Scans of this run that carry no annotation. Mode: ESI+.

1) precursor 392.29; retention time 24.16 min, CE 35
Ion m/z    I(rel)
=====================
148.94     29
149.94     100
167.18     29
168.09     9
260.20     77
261.75     30
279.89     89
292.91     49
293.95     38
297.01     9
350.89     26
357.23     15
369.06     16
374.90     12
375.58     27

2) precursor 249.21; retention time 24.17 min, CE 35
Ion m/z    I(rel)
=====================
100.92     11
114.97     22
116.57     7
159.06     6
169.22     4
172.98     100
174.84     4
221.08     8
231.08     14

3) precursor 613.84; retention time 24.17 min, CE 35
Ion m/z    I(rel)
=====================
312.49     46
468.54     100

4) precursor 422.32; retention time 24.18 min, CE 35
Ion m/z    I(rel)
=====================
343.25     24
362.92     15
380.07     5
385.87     10
391.05     100
399.14     10
401.27     25
403.82     23

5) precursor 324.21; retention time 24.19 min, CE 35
Ion m/z    I(rel)
=====================
211.97     3
268.21     100

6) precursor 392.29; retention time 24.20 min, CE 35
Ion m/z    I(rel)
=====================
149.12     23
149.95     92
166.77     5
168.02     13
261.32     17
279.14     15
279.95     100
311.45     12
368.90     20
383.00     10

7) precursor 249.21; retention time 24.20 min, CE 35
Ion m/z    I(rel)
=====================
109.03     9
114.19     12
114.82     7
116.94     11
159.05     7
172.89     100
175.08     8
193.35     5
231.27     11
231.99     10

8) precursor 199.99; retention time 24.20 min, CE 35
Ion m/z    I(rel)
=====================
82.13      8
94.08      5
121.25     3
122.20     6
158.85     100
182.31     7
190.53     6

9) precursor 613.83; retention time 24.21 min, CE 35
Ion m/z    I(rel)
=====================
522.76     100

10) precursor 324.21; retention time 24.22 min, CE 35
Ion m/z    I(rel)
=====================
268.21     100

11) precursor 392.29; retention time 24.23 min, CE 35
Ion m/z    I(rel)
=====================
148.89     80
149.63     22
167.07     29
260.68     38
278.63     100
279.97     20
330.42     46
346.57     58
375.41     16

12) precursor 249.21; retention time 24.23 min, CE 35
Ion m/z    I(rel)
=====================
114.91     17
133.25     4
172.98     100
174.98     18
176.60     5
199.88     7
202.96     4
220.89     4
230.58     6

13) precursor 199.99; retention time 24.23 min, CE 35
Ion m/z    I(rel)
=====================
81.80      9
95.78      11
158.85     100
172.47     11

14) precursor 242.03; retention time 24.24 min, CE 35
Ion m/z    I(rel)
=====================
171.10     12
200.04     69
201.04     100
224.11     71

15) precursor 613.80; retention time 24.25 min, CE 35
Ion m/z    I(rel)
=====================
193.32     62
533.79     20
592.94     100
594.72     78
596.19     35
605.23     50

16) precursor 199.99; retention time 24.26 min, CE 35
Ion m/z    I(rel)
=====================
114.97     8
123.18     4
158.82     100
176.98     7
181.06     4

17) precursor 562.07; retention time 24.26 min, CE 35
Ion m/z    I(rel)
=====================
434.96     19
520.72     71
526.57     100
544.94     77

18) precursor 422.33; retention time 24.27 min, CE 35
Ion m/z    I(rel)
=====================
270.48     19
369.27     100
375.86     24
391.22     52

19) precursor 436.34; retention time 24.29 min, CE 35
Ion m/z    I(rel)
=====================
279.31     7
391.12     100
435.99     4

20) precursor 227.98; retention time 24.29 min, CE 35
Ion m/z    I(rel)
=====================
97.79      4
186.91     100
190.97     6
204.96     6

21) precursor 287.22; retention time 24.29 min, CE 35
Ion m/z    I(rel)
=====================
225.30     54
244.48     100

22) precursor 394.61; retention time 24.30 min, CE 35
Ion m/z    I(rel)
=====================
203.96     55
278.11     37
305.13     58
339.13     100
374.51     93
377.17     52
379.30     61

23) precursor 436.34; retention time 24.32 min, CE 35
Ion m/z    I(rel)
=====================
260.53     12
391.06     100

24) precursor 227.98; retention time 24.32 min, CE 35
Ion m/z    I(rel)
=====================
186.84     100

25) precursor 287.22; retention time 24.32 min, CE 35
Ion m/z    I(rel)
=====================
199.08     46
246.69     87
266.48     100
269.05     54

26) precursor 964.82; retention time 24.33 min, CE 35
Ion m/z    I(rel)
=====================
412.23     80
472.34     65
532.40     67
628.55     63
904.46     100

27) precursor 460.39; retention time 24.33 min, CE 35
Ion m/z    I(rel)
=====================
310.40     30
393.20     8
415.21     12
419.38     100
424.09     6
430.99     16
443.17     18
448.87     24

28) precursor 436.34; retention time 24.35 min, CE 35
Ion m/z    I(rel)
=====================
390.98     100

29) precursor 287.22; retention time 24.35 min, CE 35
Ion m/z    I(rel)
=====================
187.05     95
199.23     100
229.38     19
231.29     26
245.96     70
251.08     63
269.22     26
270.17     73

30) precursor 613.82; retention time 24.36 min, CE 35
Ion m/z    I(rel)
=====================
580.22     100

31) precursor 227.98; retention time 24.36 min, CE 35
Ion m/z    I(rel)
=====================
87.86      6
110.07     3
157.74     9
186.96     100
207.07     7
210.10     9

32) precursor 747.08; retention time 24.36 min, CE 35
Ion m/z    I(rel)
=====================
420.14     27
621.41     39
684.19     100
699.31     87

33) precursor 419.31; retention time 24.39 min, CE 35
Ion m/z    I(rel)
=====================
275.07     100
307.36     75
358.85     69
373.22     39

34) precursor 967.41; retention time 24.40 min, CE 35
Ion m/z    I(rel)
=====================
324.88     43
344.14     72
585.60     100

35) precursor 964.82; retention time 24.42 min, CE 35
Ion m/z    I(rel)
=====================
302.35     100
495.43     47
893.89     35

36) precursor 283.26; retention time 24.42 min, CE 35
Ion m/z    I(rel)
=====================
99.44      4
123.09     8
134.82     5
142.96     3
151.15     8
165.26     6
182.89     6
185.08     4
187.26     4
237.07     14
241.76     18
246.78     6
247.41     4
265.14     100

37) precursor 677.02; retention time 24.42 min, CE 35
Ion m/z    I(rel)
=====================
568.21     100

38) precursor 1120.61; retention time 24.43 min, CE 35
Ion m/z    I(rel)
=====================
976.58     100

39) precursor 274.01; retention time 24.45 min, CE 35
Ion m/z    I(rel)
=====================
201.36     22
210.89     100

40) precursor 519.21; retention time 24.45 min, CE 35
Ion m/z    I(rel)
=====================
281.37     38
320.02     12
325.36     100
447.35     70
483.04     38

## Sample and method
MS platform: LTQ-FT (Thermo Fisher Scientific)
Run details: blank or medium control
Study: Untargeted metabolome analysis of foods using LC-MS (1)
